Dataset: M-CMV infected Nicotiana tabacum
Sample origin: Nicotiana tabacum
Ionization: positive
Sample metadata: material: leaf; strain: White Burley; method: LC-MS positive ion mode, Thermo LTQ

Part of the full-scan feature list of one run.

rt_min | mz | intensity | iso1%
3.70 | 686.4 | 1.7e4 | 46
3.70 | 446.3 | 1.4e4 | -
3.70 | 468.4 | 1.3e4 | -
3.70 | 434.2 | 1.2e4 | -
3.70 | 334.2 | 1.1e4 | -
3.70 | 364.4 | 2.1e4 | -
3.70 | 157.1 | 1.8e4 | -
3.70 | 822.5 | 1.6e4 | -
3.70 | 507.5 | 1.4e4 | -
3.70 | 514.1 | 1.4e4 | -
3.70 | 766.9 | 1.4e4 | -
3.70 | 365.5 | 1.4e4 | -
3.70 | 354.3 | 1.2e4 | -
3.70 | 435.2 | 1.1e4 | -
3.70 | 486.6 | 1.1e4 | -
3.71 | 145.1 | 3.3e4 | -
3.71 | 162.1 | 2.1e4 | -
3.71 | 807.9 | 1.3e4 | -
3.72 | 659.3 | 1.6e4 | -
3.72 | 760.3 | 1.4e4 | -
3.73 | 498.5 | 4.2e4 | -
3.73 | 350.5 | 2.3e4 | -
3.73 | 272.0 | 2.1e4 | -
3.73 | 273.2 | 1.8e4 | -
3.73 | 515.4 | 1.3e4 | -
3.73 | 509.7 | 1.2e4 | -
3.73 | 351.6 | 1.1e4 | -
3.74 | 519.5 | 4.5e4 | 48
3.74 | 514.3 | 1.7e4 | -
3.75 | 360.2 | 2.2e4 | -
3.75 | 365.2 | 1.4e4 | -
3.75 | 874.9 | 1.3e4 | 51
3.75 | 455.4 | 1.3e4 | -
3.75 | 521.6 | 6.1e4 | -
3.75 | 209.2 | 5.0e4 | -
3.75 | 388.2 | 2.3e4 | -
3.75 | 544.4 | 2.0e4 | 57
3.75 | 294.3 | 1.3e4 | -
3.75 | 389.3 | 1.3e4 | -
3.75 | 387.5 | 1.3e4 | -
3.75 | 461.3 | 1.2e4 | -
3.76 | 595.1 | 1.5e4 | -
3.76 | 472.4 | 1.2e4 | -
3.77 | 285.3 | 2.6e4 | -
3.77 | 821.2 | 2.3e4 | -
3.77 | 401.2 | 2.1e4 | -
3.77 | 176.2 | 1.5e4 | -
3.77 | 244.2 | 1.3e4 | -
3.77 | 348.3 | 1.3e4 | -
3.77 | 275.2 | 1.1e4 | -
3.78 | 239.1 | 4.1e4 | -
3.78 | 270.2 | 2.2e4 | -
3.78 | 92.2 | 1.8e4 | -
3.78 | 207.2 | 1.7e4 | -
3.78 | 840.3 | 1.6e4 | 59
3.78 | 861.4 | 1.3e4 | -
3.79 | 236.1 | 3.3e4 | -
3.79 | 492.5 | 2.5e4 | -
3.79 | 493.4 | 2.3e4 | 44
3.79 | 296.1 | 1.7e4 | -
3.79 | 491.6 | 1.4e4 | -
3.80 | 269.3 | 1.8e4 | -
3.80 | 362.2 | 1.6e4 | -
3.80 | 264.2 | 1.4e4 | -
3.81 | 225.1 | 3.0e4 | -
3.81 | 618.9 | 1.4e4 | -
3.82 | 637.5 | 2.0e4 | 52
3.82 | 423.4 | 1.7e4 | -
3.82 | 489.5 | 1.2e4 | -
3.83 | 299.0 | 5.1e4 | -
3.83 | 183.0 | 4.0e4 | -
3.83 | 168.1 | 3.3e4 | -
3.83 | 300.1 | 2.8e4 | -
3.83 | 179.3 | 2.2e4 | -
3.83 | 283.2 | 1.3e4 | -
3.83 | 485.6 | 1.2e4 | 51
3.83 | 518.5 | 1.1e4 | -
3.83 | 509.5 | 1.1e4 | -
3.83 | 511.5 | 1.1e4 | -
3.83 | 172.1 | 5.8e4 | -
3.83 | 298.2 | 2.9e4 | -
3.83 | 534.2 | 1.6e4 | 52
3.84 | 371.2 | 2.5e4 | -
3.84 | 745.6 | 2.0e4 | -
3.85 | 745.0 | 3.3e4 | -
3.85 | 517.4 | 1.4e4 | -
3.85 | 573.4 | 1.2e4 | -
3.85 | 687.0 | 1.1e4 | 58
3.86 | 378.2 | 4.9e4 | 32
3.86 | 377.3 | 3.1e4 | -
3.86 | 258.1 | 2.8e4 | -
3.86 | 376.3 | 2.8e4 | -
3.86 | 241.2 | 1.9e4 | -
3.86 | 360.3 | 1.9e4 | -
3.86 | 263.2 | 1.3e4 | -
3.86 | 362.3 | 1.3e4 | -
3.86 | 539.4 | 1.3e4 | -
3.86 | 325.3 | 1.3e4 | -
3.86 | 345.3 | 1.3e4 | -
3.86 | 359.3 | 1.3e4 | -
